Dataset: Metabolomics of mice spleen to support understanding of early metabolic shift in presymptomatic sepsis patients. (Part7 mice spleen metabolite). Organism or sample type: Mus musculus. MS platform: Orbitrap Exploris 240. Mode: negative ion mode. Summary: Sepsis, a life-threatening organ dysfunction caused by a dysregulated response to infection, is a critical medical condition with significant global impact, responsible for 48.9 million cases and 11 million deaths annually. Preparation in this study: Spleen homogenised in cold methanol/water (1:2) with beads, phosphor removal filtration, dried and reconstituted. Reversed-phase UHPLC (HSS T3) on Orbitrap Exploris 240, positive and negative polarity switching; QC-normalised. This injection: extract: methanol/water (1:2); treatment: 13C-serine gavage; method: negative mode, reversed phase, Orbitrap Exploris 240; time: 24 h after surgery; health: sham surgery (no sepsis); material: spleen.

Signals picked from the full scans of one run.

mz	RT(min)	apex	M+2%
407.016	1.82	1.8e5	-
173.009	1.82	1.7e5	-
491.007	1.82	1.7e5	-
286.062	1.82	1.7e5	-
253.970	1.82	1.6e5	-
278.049	1.82	1.5e5	-
303.005	1.82	1.4e5	-
653.940	1.82	1.2e5	-
243.942	1.82	1.2e5	-
103.920	1.82	1.2e5	-
373.927	1.82	1.2e5	-
242.015	1.82	1.2e5	-
205.968	1.82	1.1e5	-
335.076	1.82	1.1e5	-
303.114	1.82	1.1e5	-
133.014	1.82	1.1e5	-
218.013	1.82	9.2e4	-
349.058	1.82	8.9e4	-
208.972	1.82	8.9e4	-
89.941	1.82	8.8e4	-
329.990	1.82	8.4e4	-
345.045	1.82	8.1e4	-
198.994	1.82	7.9e4	-
87.925	1.82	7.8e4	-
286.083	1.82	7.4e4	-
407.932	1.82	7.0e4	-
215.997	1.82	6.9e4	-
234.007	1.82	6.8e4	-
376.078	1.82	6.6e4	-
389.005	1.82	6.4e4	-
269.014	1.82	6.2e4	-
361.010	1.82	5.9e4	-
274.979	1.82	5.8e4	-
319.961	1.82	5.8e4	-
116.072	1.82	5.8e4	-
425.081	1.82	5.7e4	-
224.004	1.82	5.5e4	-
400.055	1.83	3.6e5	-
446.061	1.83	3.0e5	-
307.000	1.83	1.0e5	-
232.041	1.83	1.0e5	-
258.999	1.83	8.5e4	-
191.020	1.83	7.2e4	-
268.015	1.83	7.2e4	-
566.075	1.83	6.5e4	-
417.938	1.83	6.0e4	-
250.965	1.85	2.9e5	-
242.934	1.85	1.1e5	-
143.935	1.85	1.1e5	-
252.963	1.85	8.7e4	-
436.032	1.85	5.5e4	-
328.982	1.86	1.8e5	-
240.937	1.86	1.7e5	-
582.867	1.86	9.0e4	-
318.953	1.86	8.6e4	-
374.987	1.86	7.0e4	-
276.913	1.86	6.1e4	-
133.907	1.86	6.0e4	-
213.918	1.86	6.0e4	-
278.910	1.86	5.5e4	-
158.908	1.86	5.5e4	-
127.870	1.87	3.4e5	-
205.840	1.87	1.9e5	-
207.837	1.87	1.8e5	-
285.103	1.87	1.4e5	-
258.157	1.87	1.2e5	-
236.930	1.87	7.5e4	-
163.847	1.87	7.2e4	-
209.834	1.87	5.6e4	-
348.859	1.88	2.0e5	-
243.099	1.88	1.6e5	-
291.956	1.88	9.5e4	-
233.078	1.88	8.3e4	-
253.131	1.88	6.6e4	-
304.869	1.89	2.0e5	-
173.057	1.89	1.0e5	-
274.859	1.89	7.8e4	-
323.029	1.89	5.6e4	-
303.029	1.90	2.8e5	-
293.000	1.90	2.6e5	-
291.992	1.90	2.2e5	-
317.097	1.90	2.2e5	-
302.021	1.90	1.9e5	-
305.029	1.90	1.5e5	-
206.114	1.90	1.2e5	-
319.073	1.90	1.0e5	-
395.131	1.90	9.8e4	-
294.997	1.90	9.1e4	-
325.973	1.90	8.9e4	-
415.184	1.90	8.2e4	-
286.026	1.90	8.0e4	-
419.100	1.90	8.0e4	-
350.975	1.90	7.4e4	-
307.025	1.90	7.3e4	-
336.002	1.90	7.0e4	-
204.101	1.90	6.3e4	-
311.037	1.90	6.0e4	-
319.028	1.90	6.0e4	-
293.989	1.90	5.7e4	-
346.031	1.90	5.5e4	-
